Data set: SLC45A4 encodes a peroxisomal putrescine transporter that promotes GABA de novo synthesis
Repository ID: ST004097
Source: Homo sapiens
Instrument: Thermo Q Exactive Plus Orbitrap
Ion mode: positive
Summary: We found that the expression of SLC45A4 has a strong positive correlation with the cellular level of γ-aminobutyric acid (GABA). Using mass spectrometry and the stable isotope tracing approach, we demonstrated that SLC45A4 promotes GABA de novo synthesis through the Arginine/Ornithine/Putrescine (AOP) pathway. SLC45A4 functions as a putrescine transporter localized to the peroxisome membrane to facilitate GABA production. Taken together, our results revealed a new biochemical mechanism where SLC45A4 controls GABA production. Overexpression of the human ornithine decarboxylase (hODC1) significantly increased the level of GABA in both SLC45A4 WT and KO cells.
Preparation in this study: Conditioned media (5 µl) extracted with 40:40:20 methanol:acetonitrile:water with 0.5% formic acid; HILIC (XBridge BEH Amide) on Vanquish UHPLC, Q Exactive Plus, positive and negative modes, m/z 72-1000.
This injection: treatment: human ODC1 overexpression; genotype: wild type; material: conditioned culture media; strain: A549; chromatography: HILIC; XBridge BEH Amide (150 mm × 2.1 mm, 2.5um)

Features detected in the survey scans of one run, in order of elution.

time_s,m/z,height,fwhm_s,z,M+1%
1178,289.293,3.9e4,174,-,-
1178,232.066,4.7e4,127,-,-
1184,138.030,1.2e5,154,-,-
1187,474.291,3.8e4,10,-,-
1189,179.127,3.8e4,38,-,-
1192,217.106,8.7e4,4,-,-
1193,550.629,9.2e4,49,1,42
1196,113.035,4.2e4,169,-,-
1197,103.132,9.5e4,70,-,-
1197,309.217,3.9e4,127,-,-
1198,178.134,2.0e5,33,-,-
1198,217.107,7.8e4,4,-,-
1200,173.078,1.5e5,140,-,-
1204,149.084,4.0e4,52,-,-
1206,116.144,2.0e5,72,-,-
1207,129.077,1.2e5,84,-,-
1207,113.054,3.8e4,94,-,-
1215,137.046,1.7e5,139,-,-
1222,183.161,4.2e4,53,-,-
1228,143.118,8.6e4,136,-,-
1229,368.425,3.8e4,92,-,-
1233,89.116,1.3e5,56,-,-
1233,102.067,1.8e5,58,-,-
1235,158.154,1.9e5,128,-,-
1261,216.979,4.3e4,64,-,-
1269,173.129,4.1e4,44,-,-
1270,186.953,3.7e4,70,-,-
1271,252.171,7.4e4,26,-,-
1283,119.126,4.6e4,39,-,-
1291,255.120,1.2e5,29,-,-
1292,155.087,4.8e4,21,-,-
1292,457.304,4.0e4,64,-,-
1292,253.176,1.2e5,38,-,-
1292,254.136,1.1e5,25,-,-
1293,227.187,1.1e5,31,-,-
1293,236.125,1.1e5,42,-,-
1294,117.114,1.9e5,21,-,-
1295,180.109,9.8e4,19,-,-
1297,153.090,1.4e5,22,-,-
1300,721.507,4.4e4,42,-,-
